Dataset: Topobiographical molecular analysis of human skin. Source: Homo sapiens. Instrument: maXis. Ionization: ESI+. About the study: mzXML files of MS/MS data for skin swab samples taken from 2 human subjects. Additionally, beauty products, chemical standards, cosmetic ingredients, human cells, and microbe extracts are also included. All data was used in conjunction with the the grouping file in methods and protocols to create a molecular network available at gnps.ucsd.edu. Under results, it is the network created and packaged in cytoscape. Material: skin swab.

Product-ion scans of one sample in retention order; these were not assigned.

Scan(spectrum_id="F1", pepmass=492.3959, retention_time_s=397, ions={133.0863: 12, 392.7437: 14, 395.2271: 14, 483.8493: 100, 484.3521: 71, 484.8585: 19, 485.3595: 10, 486.3289: 47, 486.8326: 14, 489.3581: 9})

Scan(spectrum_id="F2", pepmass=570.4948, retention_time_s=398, ions={133.0862: 14, 177.1133: 18, 221.1373: 10, 271.2648: 9, 315.2888: 13, 371.2276: 36, 372.2338: 7, 553.4304: 100, 554.4361: 33, 555.4418: 7})

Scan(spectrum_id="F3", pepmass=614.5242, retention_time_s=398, ions={133.0867: 17, 173.1562: 9, 177.1127: 13, 183.2108: 10, 221.1386: 9, 271.2652: 11, 315.2892: 13, 415.2517: 19, 597.4581: 100, 598.4598: 51})

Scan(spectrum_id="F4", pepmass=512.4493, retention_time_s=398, ions={133.0861: 19, 177.1123: 18, 221.1398: 12, 257.2471: 10, 301.2742: 13, 327.2023: 21, 328.2036: 9, 495.3900: 100, 496.3929: 33, 497.3952: 6})

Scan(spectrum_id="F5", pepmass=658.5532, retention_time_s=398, ions={133.0865: 30, 177.1104: 30, 221.1387: 13, 265.1653: 14, 309.1878: 15, 561.3941: 46, 562.4022: 13, 641.4877: 100, 642.4866: 41, 643.4869: 14})

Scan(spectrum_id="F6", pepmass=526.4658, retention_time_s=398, ions={133.0855: 10, 177.1115: 15, 221.1404: 9, 227.1279: 5, 271.2612: 9, 315.2897: 11, 327.2012: 28, 328.2055: 6, 509.4045: 100, 510.4086: 26})

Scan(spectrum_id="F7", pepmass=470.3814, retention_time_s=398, ions={133.0851: 14, 362.2208: 10, 373.2103: 10, 451.3635: 81, 452.3678: 27, 461.8384: 57, 462.3379: 29, 464.3153: 26, 464.8218: 20, 468.3897: 100})

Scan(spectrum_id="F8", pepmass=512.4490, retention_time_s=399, ions={133.0867: 26, 177.1131: 29, 221.1377: 18, 243.1490: 6, 257.2485: 10, 301.2753: 10, 327.2011: 28, 328.2039: 5, 495.3897: 100, 496.3936: 49})

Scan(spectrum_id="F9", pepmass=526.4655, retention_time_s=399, ions={133.0855: 9, 177.1134: 9, 221.1379: 6, 265.1680: 7, 271.2621: 8, 327.2008: 40, 328.2070: 12, 509.4041: 100, 510.4090: 26, 511.4115: 6})

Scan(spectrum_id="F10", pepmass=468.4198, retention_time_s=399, ions={133.0868: 22, 177.1122: 14, 221.1389: 9, 257.2461: 14, 283.1762: 29, 301.2722: 8, 362.2204: 8, 407.3353: 6, 451.3618: 100, 452.3666: 27})

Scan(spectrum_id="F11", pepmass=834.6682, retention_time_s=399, ions={133.0848: 30, 177.1115: 17, 265.1657: 16, 271.2570: 15, 309.1902: 15, 316.2872: 16, 397.2367: 21, 817.5839: 100, 818.5907: 51, 819.6038: 30})

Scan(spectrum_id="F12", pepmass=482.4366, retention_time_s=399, ions={133.0857: 18, 177.1123: 9, 221.1407: 7, 271.2617: 5, 283.1758: 48, 284.1792: 6, 315.2928: 6, 465.3779: 100, 466.3820: 27, 467.3846: 9})

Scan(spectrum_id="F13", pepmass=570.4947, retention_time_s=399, ions={133.0870: 12, 177.1104: 13, 221.1388: 8, 271.2639: 9, 309.1971: 5, 315.2893: 8, 371.2297: 38, 372.2296: 11, 553.4304: 100, 554.4344: 29})

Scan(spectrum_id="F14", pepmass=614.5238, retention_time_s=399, ions={133.0861: 13, 177.1131: 20, 221.1389: 15, 265.1626: 11, 309.1929: 9, 315.2875: 9, 337.1053: 13, 415.2534: 29, 597.4578: 100, 598.4590: 40})

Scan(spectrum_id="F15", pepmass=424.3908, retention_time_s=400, ions={133.0863: 28, 169.1952: 4, 177.1121: 13, 213.2220: 7, 239.1497: 31, 240.1510: 7, 257.2476: 12, 301.2758: 5, 407.3361: 100, 408.3397: 28})

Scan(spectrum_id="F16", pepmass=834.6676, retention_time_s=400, ions={133.0860: 38, 177.1133: 24, 265.1654: 18, 315.2855: 22, 397.2467: 15, 635.3951: 17, 737.4995: 35, 738.5110: 28, 817.5860: 100, 818.5886: 33})

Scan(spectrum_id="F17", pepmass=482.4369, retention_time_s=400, ions={133.0874: 16, 177.1113: 14, 183.2096: 5, 221.1377: 5, 265.1598: 4, 283.1756: 62, 284.1783: 7, 450.7858: 4, 465.3792: 100, 466.3808: 25})

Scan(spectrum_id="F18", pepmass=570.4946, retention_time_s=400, ions={133.0851: 14, 177.1117: 15, 183.2113: 9, 221.1369: 14, 271.2606: 10, 315.2890: 9, 371.2292: 27, 553.4301: 100, 554.4314: 35, 555.4293: 8})

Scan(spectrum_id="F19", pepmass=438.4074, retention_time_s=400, ions={133.0866: 18, 177.1133: 11, 221.1376: 8, 239.1497: 63, 240.1492: 7, 271.2639: 4, 315.2934: 5, 421.3512: 100, 422.3535: 24, 423.3592: 11})

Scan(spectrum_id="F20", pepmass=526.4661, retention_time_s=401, ions={133.0860: 18, 177.1127: 15, 183.2090: 6, 221.1385: 12, 271.2631: 7, 315.2904: 9, 327.2021: 47, 328.2050: 9, 509.4037: 100, 510.4076: 30})

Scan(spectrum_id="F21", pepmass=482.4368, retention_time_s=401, ions={133.0860: 22, 177.1121: 20, 221.1394: 7, 271.2617: 9, 283.1747: 63, 284.1764: 20, 315.2899: 7, 465.3781: 100, 466.3819: 28, 467.3824: 9})

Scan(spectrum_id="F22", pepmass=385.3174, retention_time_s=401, ions={133.0856: 100, 142.0898: 60, 146.0968: 70, 155.0940: 62, 177.1124: 62, 233.0714: 94, 273.0427: 57, 286.1603: 60, 348.2648: 64, 356.1921: 62})

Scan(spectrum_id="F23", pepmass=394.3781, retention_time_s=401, ions={133.0868: 14, 142.1586: 5, 155.0998: 8, 177.1137: 10, 195.1238: 89, 196.1269: 14, 296.1817: 4, 377.3247: 100, 378.3322: 28, 379.3371: 9})

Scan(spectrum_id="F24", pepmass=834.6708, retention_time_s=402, ions={133.0858: 47, 177.1141: 55, 183.2084: 29, 221.1377: 59, 271.2638: 29, 315.2873: 27, 737.5024: 100, 738.5098: 69, 817.5860: 68, 818.5907: 63})

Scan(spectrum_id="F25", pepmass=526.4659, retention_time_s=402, ions={133.0865: 20, 177.1133: 14, 221.1393: 12, 271.2607: 7, 315.2863: 6, 327.2012: 46, 328.2036: 8, 509.4047: 100, 510.4073: 36, 511.4081: 10})

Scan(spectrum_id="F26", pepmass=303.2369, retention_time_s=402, ions={89.0253: 4, 99.0078: 3, 117.0165: 5, 145.0858: 100, 146.0898: 11, 147.0878: 2, 159.1399: 3, 173.0752: 3, 201.1486: 13, 202.1481: 3})

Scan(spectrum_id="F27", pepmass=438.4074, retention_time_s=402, ions={133.0857: 29, 177.1111: 13, 183.2133: 7, 221.1358: 9, 239.1482: 99, 240.1518: 16, 271.2652: 7, 421.3522: 100, 422.3537: 35, 423.3654: 8})

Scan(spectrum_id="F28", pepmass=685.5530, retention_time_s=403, ions={133.0852: 100, 177.1106: 61, 221.1393: 98, 265.1632: 44, 271.2638: 58, 353.2146: 29, 387.1765: 37, 397.2452: 29, 503.3053: 70, 641.4678: 46})

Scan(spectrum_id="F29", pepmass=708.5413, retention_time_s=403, ions={110.9730: 32, 365.1348: 72, 366.1427: 55, 404.1596: 56, 415.2351: 33, 422.1637: 70, 688.5245: 45, 704.5503: 100, 705.5439: 80, 706.5562: 44})

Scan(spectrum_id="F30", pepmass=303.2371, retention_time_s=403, ions={89.0244: 3, 99.0069: 2, 117.0180: 2, 145.0861: 100, 146.0888: 10, 147.0906: 2, 173.0826: 4, 201.1485: 19, 202.1525: 1, 247.1546: 1})

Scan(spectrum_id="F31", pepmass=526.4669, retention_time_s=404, ions={133.0862: 18, 177.1129: 15, 183.2108: 7, 221.1379: 8, 283.1759: 6, 315.2887: 6, 327.2011: 79, 328.2034: 15, 509.4048: 100, 510.4087: 39})

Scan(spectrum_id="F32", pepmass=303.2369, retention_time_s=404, ions={89.0272: 4, 113.0583: 6, 117.0163: 8, 135.0296: 4, 145.0867: 100, 146.0859: 12, 201.1484: 14, 202.1494: 5, 214.0500: 4, 260.1590: 4})

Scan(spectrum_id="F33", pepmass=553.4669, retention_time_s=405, ions={133.0856: 52, 177.1131: 49, 183.2098: 11, 221.1367: 33, 227.2349: 11, 271.2639: 25, 283.1750: 20, 315.2887: 17, 371.2277: 100, 421.3494: 11})

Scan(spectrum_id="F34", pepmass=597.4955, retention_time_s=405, ions={133.0861: 100, 177.1110: 67, 183.2109: 35, 221.1398: 43, 265.1635: 26, 271.2617: 57, 315.2897: 34, 353.2197: 30, 415.2538: 94, 595.4362: 26})

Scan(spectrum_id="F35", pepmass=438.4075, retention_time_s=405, ions={133.0859: 24, 177.1127: 10, 183.2087: 3, 195.1228: 4, 239.1493: 100, 240.1514: 10, 340.2068: 2, 421.3523: 70, 422.3565: 20, 423.3602: 5})

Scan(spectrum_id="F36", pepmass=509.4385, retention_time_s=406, ions={133.0859: 83, 177.1114: 53, 183.2107: 22, 221.1387: 28, 239.1495: 11, 271.2611: 24, 283.1753: 12, 315.2919: 22, 327.2028: 100, 328.2061: 18})

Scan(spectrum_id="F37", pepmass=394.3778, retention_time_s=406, ions={127.1486: 3, 133.0853: 16, 151.0940: 4, 177.1129: 10, 183.2110: 4, 195.1229: 100, 196.1265: 16, 296.1783: 3, 377.3266: 55, 378.3301: 17})

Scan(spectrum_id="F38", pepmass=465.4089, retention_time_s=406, ions={133.0861: 48, 177.1113: 43, 183.2112: 23, 195.1223: 14, 221.1358: 12, 239.1517: 8, 271.2657: 10, 283.1756: 100, 284.1782: 28, 428.2738: 8})

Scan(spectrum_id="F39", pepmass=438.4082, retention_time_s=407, ions={133.0858: 22, 177.1118: 13, 183.2086: 3, 195.1257: 4, 239.1491: 96, 240.1532: 9, 315.2885: 4, 421.3523: 100, 422.3540: 23, 423.3577: 4})

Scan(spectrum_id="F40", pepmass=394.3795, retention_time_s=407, ions={133.0860: 18, 151.0969: 5, 177.1116: 8, 183.2112: 3, 195.1231: 100, 196.1243: 8, 197.1253: 3, 377.3261: 65, 378.3276: 16, 379.3349: 3})

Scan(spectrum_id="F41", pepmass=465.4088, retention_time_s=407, ions={113.1345: 8, 133.0865: 49, 177.1127: 42, 183.2110: 21, 195.1250: 13, 227.2343: 8, 239.1463: 12, 271.2655: 13, 283.1760: 100, 284.1791: 13})

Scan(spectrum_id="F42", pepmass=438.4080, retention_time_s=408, ions={133.0858: 18, 177.1113: 12, 195.1202: 4, 221.1368: 3, 239.1496: 100, 240.1520: 13, 271.2624: 4, 421.3526: 94, 422.3555: 21, 423.3583: 5})

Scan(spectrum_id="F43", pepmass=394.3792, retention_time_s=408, ions={133.0861: 21, 151.0960: 4, 177.1120: 10, 178.1159: 3, 195.1232: 100, 196.1262: 12, 271.2646: 3, 377.3265: 64, 378.3283: 18, 392.3146: 3})

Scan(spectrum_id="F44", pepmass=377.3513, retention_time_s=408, ions={107.0688: 5, 127.1477: 6, 133.0861: 47, 134.0898: 6, 151.0972: 10, 177.1134: 21, 183.2095: 5, 195.1228: 100, 196.1255: 11, 315.2910: 5})

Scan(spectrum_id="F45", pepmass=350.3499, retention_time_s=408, ions={107.0704: 3, 133.0867: 13, 151.0967: 100, 152.0985: 8, 183.2112: 3, 227.2352: 3, 271.2627: 4, 333.2993: 33, 334.3026: 7, 335.3072: 3})

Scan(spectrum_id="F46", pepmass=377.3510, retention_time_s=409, ions={99.1221: 4, 107.0684: 6, 133.0854: 26, 151.0968: 5, 177.1116: 18, 183.2096: 5, 195.1227: 100, 195.2046: 4, 196.1250: 20, 227.1210: 4})

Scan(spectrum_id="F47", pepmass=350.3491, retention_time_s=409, ions={89.0597: 2, 113.1325: 2, 115.0879: 5, 127.1444: 3, 133.0856: 12, 151.0968: 100, 152.0997: 8, 183.2131: 3, 333.3007: 30, 334.2980: 5})

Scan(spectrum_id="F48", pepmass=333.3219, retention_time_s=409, ions={105.0353: 19, 109.1043: 7, 115.9581: 8, 127.1491: 13, 133.0856: 11, 149.0596: 100, 150.0625: 10, 151.0963: 66, 152.1015: 13, 159.1211: 7})

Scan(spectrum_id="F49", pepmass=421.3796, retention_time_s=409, ions={127.1452: 13, 133.0856: 46, 136.0759: 6, 177.1126: 20, 183.2057: 7, 221.1359: 6, 239.1487: 100, 240.1502: 11, 248.0249: 6, 401.3095: 6})

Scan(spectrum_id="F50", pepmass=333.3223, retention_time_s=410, ions={105.0345: 23, 133.0858: 17, 149.0596: 100, 150.0632: 24, 151.0958: 42, 152.0954: 12, 183.2058: 8, 259.1563: 7, 269.9437: 7, 316.1866: 7})

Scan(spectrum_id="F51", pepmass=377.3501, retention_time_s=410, ions={113.1327: 12, 133.0847: 29, 134.0877: 6, 151.0961: 17, 177.1107: 15, 183.2094: 16, 195.1233: 100, 196.1272: 15, 323.1967: 6, 333.3036: 7})

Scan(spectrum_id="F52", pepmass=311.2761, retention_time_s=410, ions={128.1043: 37, 135.1128: 44, 143.0870: 35, 143.9039: 37, 149.0637: 100, 188.1199: 37, 223.1696: 41, 249.2539: 52, 283.1113: 37, 288.7053: 44})

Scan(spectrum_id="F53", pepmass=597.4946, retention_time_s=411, ions={133.0869: 95, 177.1124: 92, 183.2112: 34, 221.1418: 43, 227.2404: 41, 265.1627: 25, 315.2898: 37, 415.2557: 100, 416.2517: 20, 595.2487: 26})

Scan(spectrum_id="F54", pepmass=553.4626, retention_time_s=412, ions={133.0846: 56, 134.0898: 13, 177.1111: 54, 178.1167: 15, 221.1358: 17, 271.2618: 16, 315.2918: 13, 316.2942: 14, 371.2274: 100, 372.2266: 30})

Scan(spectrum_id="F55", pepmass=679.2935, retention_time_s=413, ions={184.0706: 5, 237.1575: 4, 337.1044: 55, 338.1056: 18, 365.1364: 100, 366.1398: 35, 367.1429: 4, 424.2903: 4, 548.3918: 4, 677.4786: 29})

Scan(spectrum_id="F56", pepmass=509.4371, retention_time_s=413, ions={117.0927: 13, 133.0847: 38, 177.1124: 43, 183.2095: 21, 221.1377: 33, 239.1492: 12, 271.2617: 16, 315.2893: 15, 327.2002: 100, 328.2100: 18})

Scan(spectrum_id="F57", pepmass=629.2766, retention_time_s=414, ions={105.0329: 100, 141.0229: 32, 149.0610: 37, 163.0743: 84, 164.0810: 45, 165.0818: 64, 261.1122: 35, 325.1963: 33, 337.1005: 59, 469.3493: 35})

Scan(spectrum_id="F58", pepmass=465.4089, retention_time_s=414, ions={127.1486: 11, 133.0866: 58, 177.1091: 31, 183.2143: 9, 184.2162: 8, 239.1522: 22, 283.1736: 100, 284.1786: 11, 315.2863: 8, 421.3532: 12})

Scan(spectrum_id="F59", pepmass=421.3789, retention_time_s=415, ions={133.0861: 74, 134.0871: 10, 151.0972: 19, 177.1124: 39, 183.2079: 22, 195.1247: 17, 239.1498: 100, 240.1534: 14, 271.2615: 16, 377.3263: 8})

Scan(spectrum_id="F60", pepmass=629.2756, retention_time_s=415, ions={163.0760: 100, 261.1072: 62, 325.2021: 68, 331.2090: 46, 337.1030: 75, 351.2262: 39, 427.3547: 47, 428.3705: 44, 447.3698: 48, 626.4836: 59})

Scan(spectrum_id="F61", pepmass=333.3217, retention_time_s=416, ions={105.0338: 14, 107.0704: 17, 123.1154: 5, 133.0854: 18, 149.0585: 100, 150.0620: 9, 151.0957: 52, 151.1527: 7, 206.1510: 6, 234.1376: 6})

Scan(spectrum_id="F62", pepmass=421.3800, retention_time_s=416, ions={105.0331: 7, 133.0861: 45, 151.0965: 14, 177.1135: 11, 195.1218: 16, 204.9168: 7, 221.1392: 10, 239.1480: 100, 240.1494: 15, 377.3299: 8})

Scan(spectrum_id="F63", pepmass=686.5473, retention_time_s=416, ions={183.2112: 11, 227.1340: 11, 255.2317: 100, 256.2364: 28, 315.2863: 17, 355.2855: 17, 365.1313: 10, 415.2417: 12, 669.4677: 41, 670.4805: 10})

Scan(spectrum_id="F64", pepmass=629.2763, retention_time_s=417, ions={105.0350: 75, 163.0745: 100, 164.0781: 41, 255.2330: 52, 261.1097: 51, 311.2586: 28, 409.1257: 32, 428.3643: 29, 594.4258: 28, 626.4796: 36})

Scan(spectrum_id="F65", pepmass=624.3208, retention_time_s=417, ions={105.0335: 32, 163.0754: 100, 164.0779: 18, 221.1182: 17, 255.2298: 11, 311.2536: 5, 337.1040: 11, 369.1287: 11, 370.1315: 5, 428.1846: 5})

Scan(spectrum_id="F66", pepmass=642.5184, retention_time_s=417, ions={255.2318: 100, 256.2352: 21, 316.2891: 8, 325.1959: 9, 337.1051: 9, 338.1133: 10, 457.3666: 9, 459.2736: 10, 625.4538: 36, 626.4510: 19})

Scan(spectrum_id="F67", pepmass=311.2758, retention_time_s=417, ions={149.0680: 78, 158.0095: 89, 163.1465: 81, 189.1248: 89, 227.2409: 89, 249.0499: 78, 255.1392: 81, 275.2666: 74, 291.2275: 100, 309.1265: 78})

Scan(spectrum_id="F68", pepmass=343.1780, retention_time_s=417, ions={105.0330: 45, 106.0385: 8, 150.1368: 4, 158.9707: 4, 163.0761: 100, 164.0790: 24, 202.0243: 4, 257.1119: 4, 309.1974: 4, 318.1659: 4})

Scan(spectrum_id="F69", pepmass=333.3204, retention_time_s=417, ions={105.0347: 11, 107.0701: 5, 110.1056: 4, 149.0593: 100, 150.0625: 7, 151.0968: 17, 203.1789: 4, 221.9966: 5, 318.1837: 5, 331.2780: 4})

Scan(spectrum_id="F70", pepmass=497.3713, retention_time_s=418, ions={121.0400: 90, 133.0845: 62, 140.0849: 25, 197.1176: 28, 219.1384: 27, 266.1776: 25, 281.2521: 100, 303.1813: 48, 479.3446: 29, 495.3475: 45})

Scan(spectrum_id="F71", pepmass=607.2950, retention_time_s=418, ions={105.0345: 30, 163.0759: 100, 164.0792: 15, 221.1154: 18, 366.1405: 8, 427.1765: 13, 428.1802: 10, 591.4631: 7, 604.4158: 17, 605.4042: 9})

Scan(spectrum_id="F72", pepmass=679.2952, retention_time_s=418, ions={311.2941: 7, 312.3048: 5, 337.1046: 44, 338.1131: 14, 365.1371: 100, 366.1393: 31, 367.1419: 9, 493.3567: 5, 677.4436: 5, 677.4895: 6})

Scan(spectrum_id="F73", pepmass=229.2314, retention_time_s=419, ions={103.0749: 100, 117.0894: 33, 131.1062: 26, 135.1139: 25, 145.1233: 19, 149.0580: 23, 153.1295: 23, 173.1553: 31, 181.9565: 18, 191.1776: 29})

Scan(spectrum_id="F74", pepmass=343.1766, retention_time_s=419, ions={105.0334: 30, 106.0365: 10, 132.1032: 6, 163.0749: 100, 164.0800: 17, 228.1228: 4, 251.2384: 5, 289.2514: 5, 307.2581: 5, 325.2766: 5})

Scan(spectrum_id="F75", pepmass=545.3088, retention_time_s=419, ions={108.0912: 48, 142.9380: 100, 151.0306: 43, 211.2014: 60, 260.2135: 43, 267.1203: 53, 371.2177: 48, 465.3108: 43, 525.3687: 43, 543.3263: 53})

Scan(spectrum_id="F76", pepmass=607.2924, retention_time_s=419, ions={105.0336: 28, 139.0537: 6, 163.0747: 100, 164.0783: 19, 221.1180: 17, 366.1290: 6, 426.1803: 6, 427.1732: 15, 467.2326: 6, 526.4327: 6})

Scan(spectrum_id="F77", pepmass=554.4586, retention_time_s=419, ions={119.0811: 7, 133.0846: 8, 177.1128: 8, 221.1383: 26, 255.2311: 100, 282.1244: 16, 365.1558: 8, 371.2325: 11, 537.3996: 18, 538.4074: 15})

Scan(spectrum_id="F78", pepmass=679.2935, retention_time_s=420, ions={133.0884: 5, 177.1107: 4, 188.1034: 5, 337.1037: 60, 338.1078: 7, 365.1371: 100, 366.1392: 21, 367.1429: 5, 669.9467: 5, 676.4810: 6})

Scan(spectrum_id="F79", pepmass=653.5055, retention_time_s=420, ions={102.0679: 11, 133.0860: 12, 189.1602: 8, 312.2999: 8, 323.1035: 11, 337.1036: 100, 338.1083: 33, 365.1336: 10, 635.4647: 15, 644.9475: 8})

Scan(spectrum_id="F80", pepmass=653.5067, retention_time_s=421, ions={133.0854: 10, 337.1048: 100, 337.1682: 4, 338.1090: 18, 339.1042: 6, 365.1360: 17, 366.1403: 13, 644.9502: 5, 645.4567: 5, 651.3939: 4})

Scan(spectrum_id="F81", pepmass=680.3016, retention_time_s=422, ions={163.0763: 4, 195.1075: 4, 237.0000: 4, 249.1344: 4, 337.1039: 60, 338.1089: 13, 339.1079: 6, 365.1355: 100, 366.1404: 28, 367.1429: 4})

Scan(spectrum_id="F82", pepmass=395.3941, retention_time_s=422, ions={105.0700: 14, 145.1009: 21, 159.1180: 19, 177.1131: 13, 195.1224: 100, 199.1499: 12, 241.1954: 11, 275.2709: 11, 377.3261: 72, 378.3292: 25})

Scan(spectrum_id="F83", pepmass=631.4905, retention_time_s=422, ions={189.0143: 3, 243.0980: 3, 261.1096: 31, 337.1040: 8, 409.1269: 29, 410.1279: 12, 507.1992: 18, 508.1999: 7, 628.4976: 4, 629.2357: 100})

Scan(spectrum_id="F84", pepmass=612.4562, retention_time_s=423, ions={133.0848: 17, 163.0752: 15, 337.1043: 16, 395.3643: 62, 532.3920: 15, 600.9281: 19, 609.4351: 100, 609.9380: 90, 610.4401: 48, 610.9460: 34})

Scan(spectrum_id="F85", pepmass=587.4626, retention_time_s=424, ions={102.0653: 30, 117.0943: 34, 124.0835: 44, 133.0879: 100, 177.1103: 34, 578.9090: 79, 579.4124: 94, 579.9179: 57, 581.3788: 42, 581.8903: 42})

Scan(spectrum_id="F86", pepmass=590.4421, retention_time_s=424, ions={124.0791: 13, 133.0867: 19, 305.7492: 13, 337.1064: 17, 578.9067: 35, 579.4142: 24, 587.4252: 100, 587.9271: 93, 588.4268: 67, 588.9257: 21})

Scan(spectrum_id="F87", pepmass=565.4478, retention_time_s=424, ions={102.0651: 10, 133.0858: 26, 177.1124: 23, 556.9007: 100, 557.4034: 58, 557.9012: 32, 558.4074: 14, 559.3785: 32, 559.8762: 17, 560.3815: 19})

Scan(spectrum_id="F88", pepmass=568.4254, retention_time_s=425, ions={102.0633: 9, 133.0857: 16, 177.1147: 9, 556.8981: 35, 557.3961: 33, 559.3748: 15, 559.8718: 19, 565.4089: 100, 565.9137: 93, 566.4120: 29})

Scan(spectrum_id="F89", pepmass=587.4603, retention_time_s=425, ions={102.0733: 28, 133.0865: 90, 397.3227: 28, 536.5372: 31, 549.8871: 30, 556.3164: 28, 579.4141: 100, 581.3896: 35, 584.4568: 31, 585.8573: 27})

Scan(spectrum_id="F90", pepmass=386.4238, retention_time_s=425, ions={123.1176: 10, 125.1378: 12, 132.0680: 12, 180.9976: 12, 243.1220: 11, 338.3756: 12, 358.7067: 11, 364.6886: 13, 368.3862: 100, 369.3924: 50})

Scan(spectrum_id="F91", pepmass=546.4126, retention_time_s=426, ions={133.0857: 24, 534.8820: 32, 535.3854: 39, 535.8887: 27, 537.3638: 40, 537.8635: 17, 543.3978: 100, 543.8996: 96, 544.4018: 47, 544.9039: 15})

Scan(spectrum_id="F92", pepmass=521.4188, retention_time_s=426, ions={133.0856: 26, 177.1120: 17, 333.1891: 14, 377.2155: 18, 504.3582: 17, 512.8688: 87, 513.3750: 100, 513.8708: 33, 515.3499: 61, 515.8499: 45})

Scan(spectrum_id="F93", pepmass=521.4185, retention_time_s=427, ions={133.0850: 19, 177.1120: 7, 330.2439: 7, 333.1900: 7, 414.7621: 8, 512.8699: 100, 513.3736: 44, 513.8710: 23, 515.3476: 28, 515.8491: 29})

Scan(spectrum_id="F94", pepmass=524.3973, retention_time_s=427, ions={133.0855: 17, 177.1119: 15, 512.8726: 61, 513.3739: 33, 513.8734: 31, 515.3506: 41, 515.8447: 27, 521.3851: 100, 521.8889: 88, 522.3880: 41})

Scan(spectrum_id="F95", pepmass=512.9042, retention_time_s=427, ions={133.0871: 66, 177.1143: 66, 243.1497: 64, 254.1461: 79, 349.7725: 51, 414.7603: 68, 501.3249: 71, 509.8212: 57, 510.3274: 68, 511.3235: 100})

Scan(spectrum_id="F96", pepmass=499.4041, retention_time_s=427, ions={124.0789: 15, 133.0868: 20, 349.7749: 7, 384.2332: 8, 392.7511: 9, 490.8596: 100, 491.3601: 50, 491.8615: 12, 493.3342: 24, 493.8376: 19})

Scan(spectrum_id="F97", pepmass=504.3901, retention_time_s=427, ions={177.1120: 13, 243.1533: 12, 377.2114: 12, 395.2261: 12, 493.3323: 56, 493.8382: 32, 494.3447: 12, 501.8490: 100, 502.3510: 50, 502.8499: 26})

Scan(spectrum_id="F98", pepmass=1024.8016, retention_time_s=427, ions={108.0850: 65, 143.0846: 100, 205.0992: 65, 287.1601: 60, 311.3021: 72, 314.6859: 67, 373.2279: 78, 388.1936: 60, 846.0597: 67, 1021.7306: 65})

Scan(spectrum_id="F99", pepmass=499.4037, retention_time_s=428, ions={133.0861: 11, 177.1125: 15, 285.2773: 9, 392.7508: 12, 395.2231: 13, 490.8594: 100, 491.3596: 61, 491.8607: 23, 493.3365: 34, 493.8386: 25})

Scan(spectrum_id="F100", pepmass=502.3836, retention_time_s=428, ions={133.0853: 20, 177.1115: 16, 395.2271: 28, 490.8605: 91, 491.3603: 65, 493.3350: 68, 493.8385: 44, 499.3721: 100, 499.8759: 92, 500.3745: 38})
